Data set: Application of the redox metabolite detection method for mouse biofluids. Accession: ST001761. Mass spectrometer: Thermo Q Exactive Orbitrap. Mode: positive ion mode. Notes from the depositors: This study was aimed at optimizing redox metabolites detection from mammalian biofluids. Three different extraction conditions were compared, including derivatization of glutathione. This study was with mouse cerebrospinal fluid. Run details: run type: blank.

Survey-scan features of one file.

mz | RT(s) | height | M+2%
155.118 | 418 | 1.2e5 | -
154.134 | 418 | 1.2e5 | -
401.195 | 418 | 1.1e5 | -
313.176 | 418 | 9.6e4 | -
145.097 | 418 | 9.0e4 | -
131.081 | 418 | 7.2e4 | -
428.373 | 420 | 1.0e5 | -
388.254 | 420 | 8.6e4 | -
361.365 | 427 | 1.6e5 | -
115.123 | 427 | 1.4e5 | -
564.358 | 427 | 9.4e4 | -
492.454 | 435 | 5.2e5 | -
212.105 | 435 | 3.6e5 | -
286.186 | 435 | 9.0e4 | -
478.438 | 435 | 8.9e4 | -
74.096 | 436 | 4.5e6 | -
104.071 | 439 | 9.3e6 | -
74.096 | 439 | 6.1e6 | -
212.175 | 439 | 1.1e5 | -
520.485 | 441 | 3.2e5 | -
212.115 | 441 | 9.1e4 | -
448.399 | 442 | 1.4e5 | -
74.096 | 447 | 5.4e6 | -
234.185 | 447 | 8.6e4 | -
447.396 | 448 | 4.4e5 | -
212.075 | 448 | 9.9e4 | -
251.054 | 448 | 7.8e4 | -
360.362 | 454 | 6.0e5 | -
333.334 | 454 | 3.9e5 | -
521.489 | 454 | 1.2e5 | -
505.449 | 456 | 1.1e5 | -
104.071 | 457 | 8.7e6 | -
464.422 | 459 | 1.5e5 | -
236.072 | 460 | 2.6e5 | -
212.075 | 460 | 9.0e4 | -
139.050 | 462 | 5.2e5 | -
359.122 | 462 | 1.4e5 | -
550.459 | 462 | 8.8e4 | -
212.084 | 463 | 5.8e5 | -
212.109 | 466 | 2.2e5 | -
315.158 | 468 | 7.9e5 | -
212.087 | 468 | 6.4e5 | -
446.168 | 468 | 3.8e5 | -
424.186 | 468 | 1.4e5 | -
461.139 | 469 | 2.2e5 | -
212.179 | 469 | 1.3e5 | -
256.058 | 469 | 1.1e5 | -
425.178 | 469 | 7.3e4 | -
213.094 | 471 | 3.2e5 | -
339.620 | 471 | 1.6e5 | -
270.315 | 471 | 7.3e4 | -
212.095 | 472 | 7.8e7 | 5
445.164 | 472 | 2.3e6 | -
423.182 | 472 | 7.2e5 | -
87.092 | 472 | 2.0e5 | -
285.184 | 472 | 2.0e5 | -
467.147 | 472 | 1.4e5 | -
316.161 | 472 | 1.0e5 | -
252.048 | 472 | 9.1e4 | -
168.113 | 472 | 9.0e4 | -
304.175 | 472 | 8.4e4 | -
183.124 | 472 | 8.4e4 | -
141.102 | 472 | 8.0e4 | -
234.077 | 474 | 5.0e6 | -
135.102 | 474 | 8.9e5 | -
656.252 | 474 | 4.7e5 | 12
257.153 | 474 | 4.4e5 | -
212.033 | 474 | 2.2e5 | -
447.159 | 474 | 1.9e5 | -
166.975 | 474 | 1.4e5 | -
212.013 | 474 | 1.4e5 | -
332.331 | 478 | 1.6e6 | -
270.148 | 478 | 4.9e5 | -
226.107 | 478 | 2.1e5 | -
304.299 | 478 | 1.8e5 | -
116.053 | 478 | 1.4e5 | -
212.112 | 478 | 1.4e5 | -
424.363 | 478 | 1.0e5 | -
342.202 | 478 | 9.0e4 | -
570.457 | 478 | 8.6e4 | -
708.486 | 478 | 7.3e4 | -
250.051 | 480 | 9.9e5 | -
244.118 | 480 | 3.5e5 | -
421.335 | 480 | 2.8e5 | -
403.232 | 480 | 1.6e5 | -
438.379 | 480 | 1.2e5 | -
296.051 | 480 | 1.1e5 | -
212.128 | 480 | 7.3e4 | -
195.088 | 480 | 7.3e4 | -
104.071 | 487 | 9.1e6 | -
74.096 | 487 | 5.8e6 | -
194.085 | 487 | 1.0e6 | -
284.196 | 487 | 5.2e5 | -
111.092 | 487 | 2.2e5 | -
101.107 | 487 | 1.6e5 | -
112.087 | 487 | 1.5e5 | -
118.086 | 487 | 9.7e4 | -
144.113 | 487 | 8.0e4 | -
153.139 | 487 | 7.6e4 | -
415.042 | 489 | 1.0e5 | -
